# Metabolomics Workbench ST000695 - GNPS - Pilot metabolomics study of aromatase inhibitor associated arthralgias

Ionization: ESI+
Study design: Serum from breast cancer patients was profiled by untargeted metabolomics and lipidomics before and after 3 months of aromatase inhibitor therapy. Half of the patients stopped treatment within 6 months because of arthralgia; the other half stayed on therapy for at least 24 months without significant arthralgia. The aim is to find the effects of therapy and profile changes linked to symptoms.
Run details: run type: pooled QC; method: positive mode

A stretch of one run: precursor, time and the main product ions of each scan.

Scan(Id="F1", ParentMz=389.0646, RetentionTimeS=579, mz_values=[116.9683, 195.0357, 371.0548, 389.0633], intensity_values=[236, 999, 166, 61])

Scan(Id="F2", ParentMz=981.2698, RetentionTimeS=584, mz_values=[184.0739, 281.0479, 282.0528, 295.1075, 296.1011, 429.0832, 430.1034, 503.1121, 504.1003, 786.6038, 787.5842, 787.6470, 895.7223, 981.2652], intensity_values=[43, 85, 107, 22, 29, 88, 40, 38, 57, 179, 72, 48, 25, 999])

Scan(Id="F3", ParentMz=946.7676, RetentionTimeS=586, mz_values=[449.3466, 491.3693, 493.4001, 599.4720, 601.5117, 623.5167, 624.4968, 790.6453, 801.6830, 861.6010, 864.6527, 911.7865, 929.7461, 946.7622], intensity_values=[26, 19, 48, 30, 46, 39, 35, 24, 37, 23, 48, 52, 42, 999])

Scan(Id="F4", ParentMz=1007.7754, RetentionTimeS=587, mz_values=[59.0652, 184.0648, 195.0367, 813.5884, 813.6219, 813.6746, 813.7258, 864.6492, 922.6719, 922.6986, 947.6190, 947.6559, 990.8245, 1007.7766], intensity_values=[41, 11, 16, 17, 90, 115, 15, 15, 11, 32, 43, 16, 33, 999])

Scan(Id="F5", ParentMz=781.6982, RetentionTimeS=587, mz_values=[59.0629, 184.0738, 482.4147, 507.4365, 521.4407, 535.4657, 576.5104, 598.4865, 722.4691, 746.6096, 746.6390, 781.6998], intensity_values=[120, 10, 6, 10, 7, 5, 7, 20, 35, 8, 15, 999])

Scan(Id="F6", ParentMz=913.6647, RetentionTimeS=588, mz_values=[600.5028, 601.5172, 602.5201, 896.7362, 913.6597], intensity_values=[49, 510, 999, 279, 173])

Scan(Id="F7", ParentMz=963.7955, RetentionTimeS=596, mz_values=[59.0622, 391.1735, 628.5286, 651.5268, 652.5358, 654.5622, 769.5634, 823.6768, 899.7064, 903.6458, 946.7153, 946.7555, 946.7869, 963.7863], intensity_values=[23, 16, 23, 75, 109, 15, 17, 16, 138, 39, 17, 40, 24, 999])

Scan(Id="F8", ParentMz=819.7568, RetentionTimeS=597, mz_values=[519.4409, 520.4438, 521.4563, 522.4595, 545.4564, 546.4597, 547.4718, 548.4755, 573.4875, 574.4907, 575.5018, 576.5060, 602.5215, 802.6981], intensity_values=[253, 432, 604, 999, 240, 507, 319, 662, 255, 629, 163, 383, 450, 250])

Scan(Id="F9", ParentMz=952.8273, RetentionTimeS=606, mz_values=[100.1127, 184.0747, 341.0186, 355.0667, 371.1004, 429.0825, 429.0972, 445.1208, 605.5526, 671.4985, 758.5607, 934.8329, 935.8600, 952.8173], intensity_values=[69, 12, 9, 32, 29, 8, 10, 10, 7, 11, 132, 11, 8, 999])

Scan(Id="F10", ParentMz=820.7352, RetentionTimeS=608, mz_values=[521.4529, 523.4698, 547.4685, 549.4838, 575.4999, 577.5164, 603.5325, 803.7083, 818.0894, 820.7322], intensity_values=[999, 520, 911, 976, 849, 368, 345, 109, 47, 662])

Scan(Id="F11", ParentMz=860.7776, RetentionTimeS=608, mz_values=[560.4733, 561.4832, 562.4885, 563.4946, 564.5063, 565.5090, 574.4901, 575.4961, 587.4954, 589.5082, 600.5040, 601.5070, 603.5244, 843.7300], intensity_values=[147, 425, 891, 999, 145, 174, 181, 295, 148, 182, 491, 671, 158, 622])

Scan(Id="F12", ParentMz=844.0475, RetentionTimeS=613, mz_values=[184.0726, 523.4739, 537.4758, 544.5486, 546.4717, 547.4626, 571.4609, 571.4816, 575.5066, 578.5180, 599.4964, 785.5847, 826.6737, 826.7762], intensity_values=[625, 999, 133, 269, 269, 202, 505, 138, 276, 138, 141, 565, 166, 994])

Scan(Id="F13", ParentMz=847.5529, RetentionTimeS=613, mz_values=[547.4713, 548.4746, 549.4861, 550.4889, 552.5068, 573.4868, 574.4894, 575.5017, 576.5045, 578.5199, 601.5181, 602.5215, 812.7174, 830.7279], intensity_values=[459, 638, 842, 999, 86, 684, 943, 641, 887, 81, 308, 616, 59, 297])

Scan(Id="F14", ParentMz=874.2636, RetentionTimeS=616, mz_values=[573.4857, 574.4896, 575.5011, 576.5037, 577.5126, 578.5203, 599.5017, 600.5048, 601.5141, 602.5200, 838.7298, 856.7435], intensity_values=[131, 278, 548, 999, 125, 153, 310, 721, 118, 200, 42, 332])

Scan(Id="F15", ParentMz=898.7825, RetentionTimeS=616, mz_values=[261.2212, 263.2367, 337.2734, 339.2891, 575.5010, 599.4989, 601.5141, 603.5298, 625.5151, 627.5308, 863.7443, 881.7539, 895.8990, 898.7793], intensity_values=[42, 81, 41, 63, 97, 931, 999, 382, 87, 48, 121, 821, 63, 757])

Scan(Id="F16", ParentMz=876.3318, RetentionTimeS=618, mz_values=[574.4904, 575.4977, 576.5016, 577.5099, 578.5114, 579.5249, 580.5251, 600.5050, 601.5087, 602.5137, 603.5215, 604.5262, 840.7401, 858.7505], intensity_values=[166, 468, 756, 974, 999, 318, 232, 303, 696, 734, 211, 178, 77, 581])

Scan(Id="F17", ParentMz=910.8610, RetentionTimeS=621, mz_values=[563.5037, 565.5203, 577.5182, 589.5185, 591.5331, 611.5037, 613.5147, 623.5050, 625.5182, 630.6158, 637.5173, 828.7122, 892.8415, 893.7582], intensity_values=[447, 206, 202, 999, 345, 294, 191, 280, 177, 211, 215, 148, 705, 490])

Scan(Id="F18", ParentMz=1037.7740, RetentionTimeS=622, mz_values=[195.0366, 849.7723, 853.7228, 855.7134, 903.7421, 1037.7651], intensity_values=[999, 49, 89, 42, 81, 945])

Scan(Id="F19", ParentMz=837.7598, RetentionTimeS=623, mz_values=[59.0631, 537.4863, 538.4906, 539.4769, 549.4883, 550.4899, 563.4993, 564.5039, 565.5175, 566.5189, 577.5163, 578.5170, 592.5298, 837.7592], intensity_values=[21, 77, 106, 14, 36, 31, 74, 139, 18, 30, 42, 79, 19, 999])

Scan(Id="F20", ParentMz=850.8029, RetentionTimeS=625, mz_values=[549.4865, 550.4910, 551.4958, 552.5058, 553.5088, 575.5032, 576.5059, 577.5096, 578.5216, 579.5247, 604.5372, 605.5412, 833.7469], intensity_values=[171, 506, 593, 378, 371, 251, 867, 999, 301, 356, 90, 121, 59])

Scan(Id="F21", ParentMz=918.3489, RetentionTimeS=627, mz_values=[612.8846, 613.8887, 614.8973, 918.3461], intensity_values=[244, 999, 231, 684])

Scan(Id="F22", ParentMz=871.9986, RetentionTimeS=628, mz_values=[250.2506, 551.5073, 572.4821, 572.5818, 575.5157, 576.5110, 592.5923, 599.4973, 599.5266, 600.5181, 600.6157, 813.6929, 854.7275, 854.8152], intensity_values=[452, 350, 238, 999, 656, 239, 242, 304, 183, 244, 183, 497, 654, 363])

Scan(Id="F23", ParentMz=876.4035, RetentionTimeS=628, mz_values=[575.5035, 576.5067, 577.5162, 578.5218, 579.5249, 601.5193, 602.5226, 603.5275, 604.5373, 858.7596], intensity_values=[425, 937, 538, 806, 143, 396, 999, 219, 96, 112])

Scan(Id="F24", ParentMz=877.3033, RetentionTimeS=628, mz_values=[575.5028, 576.5076, 577.5127, 578.5224, 579.5251, 580.5290, 601.5181, 602.5236, 603.5260, 604.5338, 605.5429, 859.7637], intensity_values=[211, 700, 999, 677, 696, 40, 169, 682, 901, 105, 85, 153])

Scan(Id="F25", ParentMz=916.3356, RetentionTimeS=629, mz_values=[610.8724, 611.8785, 612.8859, 613.8915, 614.8926, 916.3367], intensity_values=[80, 768, 701, 288, 33, 999])

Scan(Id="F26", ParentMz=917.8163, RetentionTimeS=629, mz_values=[611.8797, 612.8857, 613.8926, 614.8944, 917.8173], intensity_values=[71, 999, 867, 71, 322])

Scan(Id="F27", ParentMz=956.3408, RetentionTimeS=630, mz_values=[59.0637, 575.5049, 576.5181, 577.5093, 578.5323, 601.4946, 602.5386, 612.8845, 613.8954, 614.9066, 761.5852, 762.5962, 920.8501], intensity_values=[999, 78, 84, 156, 98, 66, 179, 809, 686, 101, 67, 179, 74])

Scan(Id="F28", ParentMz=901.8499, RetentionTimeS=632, mz_values=[576.5060, 577.5177, 578.5215, 599.5024, 600.5062, 601.5164, 602.5190, 603.5325, 604.5350, 606.5512, 627.5328, 628.5372, 866.7651, 884.7751], intensity_values=[65, 120, 209, 175, 346, 766, 999, 601, 823, 102, 121, 278, 95, 598])

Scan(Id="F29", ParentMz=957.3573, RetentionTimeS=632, mz_values=[59.0630, 100.1123, 577.5177, 579.5306, 600.5048, 601.5133, 602.5196, 603.5209, 604.5341, 605.5381, 628.5363, 939.8932, 954.2681, 957.3637], intensity_values=[59, 30, 15, 11, 20, 49, 65, 74, 66, 65, 15, 13, 12, 999])

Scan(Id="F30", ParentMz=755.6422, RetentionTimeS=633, mz_values=[59.0634, 509.4585, 696.5847, 755.6334], intensity_values=[149, 25, 10, 999])

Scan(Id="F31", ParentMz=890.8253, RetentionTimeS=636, mz_values=[575.5027, 589.5158, 590.5222, 591.5228, 592.5339, 593.5406, 601.5175, 602.5200, 603.5262, 604.5350, 605.5436, 617.5450, 872.8666, 873.7772], intensity_values=[204, 235, 617, 999, 468, 609, 116, 393, 481, 157, 187, 223, 174, 164])

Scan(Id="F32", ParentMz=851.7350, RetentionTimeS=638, mz_values=[549.4876, 550.4904, 551.5037, 552.5065, 577.5184, 578.5211, 580.5366], intensity_values=[46, 83, 519, 759, 718, 999, 52])

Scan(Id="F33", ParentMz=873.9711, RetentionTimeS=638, mz_values=[573.4883, 574.4877, 574.5861, 575.5044, 576.5061, 576.6244, 599.4926, 599.5120, 600.5063, 601.5278, 602.5457, 855.7573, 856.7331, 856.8351], intensity_values=[193, 302, 227, 635, 999, 160, 246, 192, 994, 165, 145, 169, 442, 323])

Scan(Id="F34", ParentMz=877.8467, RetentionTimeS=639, mz_values=[265.2542, 575.5040, 576.5080, 577.5174, 578.5209, 579.5342, 580.5369, 603.5334, 604.5371, 606.5508, 860.7789, 874.9881], intensity_values=[53, 117, 214, 772, 999, 104, 168, 622, 820, 59, 147, 55])

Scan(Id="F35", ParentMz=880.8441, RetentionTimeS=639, mz_values=[577.5162, 578.5197, 579.5258, 580.5287, 581.5312, 582.5444, 603.5334, 604.5383, 605.5421, 606.5442, 607.5488], intensity_values=[131, 401, 753, 999, 557, 44, 74, 188, 396, 624, 397])

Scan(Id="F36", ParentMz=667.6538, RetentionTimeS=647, mz_values=[369.3511, 370.3545], intensity_values=[771, 999])

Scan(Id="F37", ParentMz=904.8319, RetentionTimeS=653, mz_values=[265.2522, 577.5175, 603.5309, 605.5460, 607.5615, 631.5641, 887.8036, 901.9206, 904.8268], intensity_values=[42, 230, 798, 999, 201, 276, 102, 46, 730])

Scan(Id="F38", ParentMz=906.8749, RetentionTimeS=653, mz_values=[577.5190, 578.5217, 579.5291, 603.5342, 604.5386, 605.5435, 606.5536, 607.5583, 608.5675, 609.5715, 632.5693, 633.5774, 889.8072], intensity_values=[217, 60, 81, 142, 524, 769, 792, 999, 55, 54, 60, 229, 58])

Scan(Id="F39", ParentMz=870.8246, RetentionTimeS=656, mz_values=[579.5324, 580.5347, 581.5383, 582.5410, 583.5453, 870.8265], intensity_values=[21, 124, 340, 458, 272, 999])

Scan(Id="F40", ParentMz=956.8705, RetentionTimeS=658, mz_values=[599.4990, 601.5168, 603.5330, 605.5510, 629.5456, 633.5735, 655.5673, 657.5809, 659.5966, 661.5998, 871.7785, 921.8289, 939.8205, 956.8602], intensity_values=[59, 55, 26, 19, 21, 22, 51, 121, 155, 22, 30, 17, 77, 999])

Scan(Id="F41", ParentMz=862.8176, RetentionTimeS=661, mz_values=[561.5226, 563.5372, 565.5539, 575.5013, 577.5173, 589.5521, 591.5669, 603.5334, 845.7944, 862.8178], intensity_values=[42, 999, 151, 44, 188, 976, 51, 65, 187, 848])

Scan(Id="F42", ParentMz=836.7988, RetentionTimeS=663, mz_values=[184.0740, 537.5214, 551.4977, 563.5380, 565.5561, 577.5211, 591.5729, 819.7701, 836.7969], intensity_values=[54, 598, 72, 999, 51, 187, 51, 199, 814])

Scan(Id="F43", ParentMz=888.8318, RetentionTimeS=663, mz_values=[587.5423, 589.5532, 591.5686, 601.5157, 603.5334, 615.5751, 617.5839, 871.7444, 871.8041, 888.8271], intensity_values=[51, 729, 539, 100, 98, 115, 70, 35, 173, 999])

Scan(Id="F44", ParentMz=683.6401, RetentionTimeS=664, mz_values=[59.0642, 195.0332, 369.3621, 370.3580, 383.3651, 383.3818, 384.3667, 397.3714, 545.3967, 610.4019, 623.2911, 665.4017, 666.4682, 683.6377], intensity_values=[162, 75, 64, 123, 197, 52, 572, 53, 63, 116, 84, 69, 156, 999])

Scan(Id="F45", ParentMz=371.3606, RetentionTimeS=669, mz_values=[116.9695, 121.0998, 133.0984, 135.1148, 147.1160, 148.1203, 162.1354, 195.0349, 244.2113, 261.2571, 268.2663, 310.9937, 329.0028, 371.3580], intensity_values=[56, 21, 22, 31, 21, 33, 47, 151, 26, 24, 21, 25, 41, 999])

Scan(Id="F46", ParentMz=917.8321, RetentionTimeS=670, mz_values=[59.0632, 611.8781, 612.8824, 613.8915, 614.8976, 917.8269], intensity_values=[41, 77, 999, 856, 117, 926])

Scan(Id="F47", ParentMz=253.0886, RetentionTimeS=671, mz_values=[59.0631, 116.9680, 134.9794, 195.0367, 253.0902], intensity_values=[405, 756, 64, 999, 97])

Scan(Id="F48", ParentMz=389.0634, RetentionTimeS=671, mz_values=[116.9681, 195.0358, 371.0542, 389.0635], intensity_values=[249, 999, 177, 75])

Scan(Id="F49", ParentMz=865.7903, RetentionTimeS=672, mz_values=[563.5325, 564.5436, 565.5530, 566.5573, 577.5162, 578.5185, 580.5392, 591.5676, 592.5706, 606.5532, 620.6017, 848.8150], intensity_values=[134, 235, 367, 736, 110, 189, 53, 475, 999, 64, 41, 261])

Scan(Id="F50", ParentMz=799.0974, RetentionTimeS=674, mz_values=[217.0170, 411.0455, 524.4761, 525.4796, 553.5106, 605.0770, 799.0970], intensity_values=[604, 999, 80, 88, 43, 334, 154])

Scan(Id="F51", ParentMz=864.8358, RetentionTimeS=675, mz_values=[563.5394, 565.5533, 577.5188, 579.5343, 591.5691, 593.5846, 605.5471, 806.5613, 847.8067, 864.8288], intensity_values=[225, 787, 205, 48, 999, 67, 50, 47, 168, 945])

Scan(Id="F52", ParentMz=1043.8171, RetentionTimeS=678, mz_values=[116.9681, 195.0361, 1043.8168], intensity_values=[36, 833, 999])

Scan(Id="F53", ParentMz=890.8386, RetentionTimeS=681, mz_values=[59.0620, 369.3611, 577.5129, 589.5005, 589.5489, 591.5345, 591.5656, 593.5737, 603.5363, 605.5576, 617.5881, 619.5830, 808.5749, 873.7781], intensity_values=[64, 61, 97, 62, 90, 283, 999, 292, 157, 103, 389, 79, 171, 97])

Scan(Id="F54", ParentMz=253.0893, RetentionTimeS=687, mz_values=[59.0630, 116.9684, 134.9790, 195.0361, 253.0887], intensity_values=[429, 693, 56, 999, 110])

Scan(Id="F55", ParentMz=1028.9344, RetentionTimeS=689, mz_values=[59.0615, 184.0678, 195.0337, 369.3642, 577.5289, 601.5119, 649.6180, 728.6689, 729.6636, 775.5148, 808.5813, 834.6037, 1011.9292, 1028.9447], intensity_values=[17, 24, 179, 16, 40, 35, 16, 22, 28, 29, 18, 186, 26, 999])

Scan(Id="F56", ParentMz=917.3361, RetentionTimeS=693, mz_values=[611.8820, 612.8843, 613.8903, 614.8928, 917.3434], intensity_values=[39, 482, 253, 23, 999])

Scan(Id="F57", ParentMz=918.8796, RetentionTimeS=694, mz_values=[575.5054, 612.8887, 613.8936, 614.8949, 619.6019, 621.6169, 645.6187, 647.6378, 673.6464, 901.8619, 918.8732], intensity_values=[108, 72, 999, 205, 326, 331, 577, 109, 44, 64, 995])

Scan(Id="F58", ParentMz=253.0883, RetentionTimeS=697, mz_values=[59.0633, 116.9684, 134.9791, 195.0366, 253.0909], intensity_values=[438, 664, 53, 999, 103])

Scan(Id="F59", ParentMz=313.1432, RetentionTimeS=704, mz_values=[59.0627, 91.0556, 149.0237, 205.0860, 226.9893, 296.1933, 313.1437], intensity_values=[64, 853, 999, 331, 69, 92, 492])

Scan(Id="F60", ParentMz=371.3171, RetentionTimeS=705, mz_values=[59.0633, 116.9678, 129.0514, 134.9779, 184.8540, 195.0354, 232.9797, 259.1866, 268.2636, 268.9515, 310.9937, 329.0052, 353.0442, 354.3751], intensity_values=[252, 448, 57, 44, 42, 999, 48, 48, 128, 87, 177, 294, 60, 65])

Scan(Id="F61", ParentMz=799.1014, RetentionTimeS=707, mz_values=[217.0178, 411.0463, 605.0734, 799.1016], intensity_values=[561, 999, 361, 219])

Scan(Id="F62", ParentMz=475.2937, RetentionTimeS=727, mz_values=[195.0359, 196.0390, 237.0846, 238.0849, 239.0887, 251.0450, 307.1101, 354.2553, 363.1763, 414.9579, 415.1265, 419.2344, 440.3252, 475.2906], intensity_values=[368, 71, 131, 125, 171, 175, 238, 104, 162, 156, 69, 235, 999, 964])

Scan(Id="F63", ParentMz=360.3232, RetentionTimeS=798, mz_values=[85.0292, 105.0337, 127.0398, 145.0497, 163.0748, 217.0162, 324.2177, 325.1100, 342.2247, 343.1044, 343.1552, 360.3245], intensity_values=[47, 214, 68, 85, 999, 64, 86, 68, 103, 66, 188, 783])

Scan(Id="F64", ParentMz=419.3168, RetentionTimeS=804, mz_values=[71.0871, 85.1026, 127.1474, 149.0246, 195.0362, 237.0814, 275.1636, 293.1729, 314.9835, 332.9985, 334.1595, 402.3435, 402.3621, 419.3133], intensity_values=[134, 118, 132, 623, 185, 106, 148, 96, 313, 56, 65, 51, 46, 999])

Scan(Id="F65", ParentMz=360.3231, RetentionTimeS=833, mz_values=[105.0344, 127.0398, 145.0489, 163.0756, 217.0167, 324.2161, 325.1122, 343.0968, 343.1515, 360.3233], intensity_values=[231, 65, 86, 999, 81, 81, 83, 56, 153, 724])

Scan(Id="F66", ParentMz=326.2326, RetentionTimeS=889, mz_values=[59.0517, 76.0427, 95.0882, 117.0915, 119.0872, 183.0967, 215.1761, 233.1879, 240.1586, 251.1986, 308.1480, 308.2260, 309.2258, 326.2312], intensity_values=[135, 74, 59, 118, 40, 66, 54, 139, 122, 154, 43, 149, 866, 999])

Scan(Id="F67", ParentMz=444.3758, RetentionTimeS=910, mz_values=[59.0630, 89.0625, 185.1178, 195.0330, 217.0197, 250.1828, 315.1775, 384.2090, 427.3008, 427.3715, 444.3753], intensity_values=[683, 64, 276, 47, 75, 401, 346, 398, 752, 455, 999])

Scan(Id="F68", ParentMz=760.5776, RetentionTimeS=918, mz_values=[184.0727, 185.0782, 760.5814], intensity_values=[186, 8, 999])

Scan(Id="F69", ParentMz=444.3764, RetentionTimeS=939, mz_values=[59.0633, 129.0559, 133.0834, 185.1218, 217.0164, 250.1790, 315.1893, 347.3202, 384.2103, 409.3762, 427.2792, 427.3062, 427.3758, 444.3795], intensity_values=[525, 42, 43, 84, 54, 273, 44, 69, 84, 100, 76, 280, 305, 999])

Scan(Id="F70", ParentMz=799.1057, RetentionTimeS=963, mz_values=[217.0179, 411.0463, 587.0585, 605.0737, 799.1032], intensity_values=[531, 999, 49, 328, 187])

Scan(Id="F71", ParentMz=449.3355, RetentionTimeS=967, mz_values=[59.0632, 116.9668, 195.0371, 196.0382, 197.0391, 232.9905, 254.9722, 255.0951, 361.0307, 449.3377], intensity_values=[641, 60, 290, 50, 45, 61, 38, 64, 30, 999])

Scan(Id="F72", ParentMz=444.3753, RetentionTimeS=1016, mz_values=[59.0633, 151.0995, 185.1150, 195.0395, 250.1781, 315.1810, 347.3158, 427.3060, 427.3764, 444.3795], intensity_values=[647, 40, 267, 46, 362, 435, 122, 574, 253, 999])

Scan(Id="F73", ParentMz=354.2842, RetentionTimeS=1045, mz_values=[59.0530, 87.0452, 103.0756, 163.1346, 175.1349, 232.9887, 250.9875, 294.0208, 309.2383, 312.9745, 319.2621, 337.2231, 337.2457, 354.2856], intensity_values=[126, 93, 386, 33, 188, 53, 55, 163, 137, 183, 139, 404, 135, 999])

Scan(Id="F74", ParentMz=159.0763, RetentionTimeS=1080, mz_values=[54.9860, 55.0584, 56.9651, 70.0684, 72.0480, 80.9763, 98.9814, 113.0704, 114.0600, 129.0737, 159.0787], intensity_values=[74, 49, 92, 323, 66, 124, 999, 94, 94, 50, 501])

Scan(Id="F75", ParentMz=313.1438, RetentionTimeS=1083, mz_values=[59.0647, 91.0553, 118.0879, 119.0903, 149.0227, 205.0838, 313.1445], intensity_values=[98, 937, 433, 334, 999, 296, 479])

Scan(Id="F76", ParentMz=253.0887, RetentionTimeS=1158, mz_values=[59.0629, 116.9682, 134.9776, 195.0360, 253.0888], intensity_values=[443, 598, 46, 999, 127])

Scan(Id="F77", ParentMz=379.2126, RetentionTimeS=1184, mz_values=[149.0229, 172.9407, 214.9527, 232.9635, 251.2092, 256.9635, 257.0022, 258.9460, 258.9566, 258.9702, 318.9646, 318.9974, 326.2319, 362.2551], intensity_values=[215, 127, 999, 199, 54, 237, 91, 110, 110, 137, 61, 61, 441, 346])
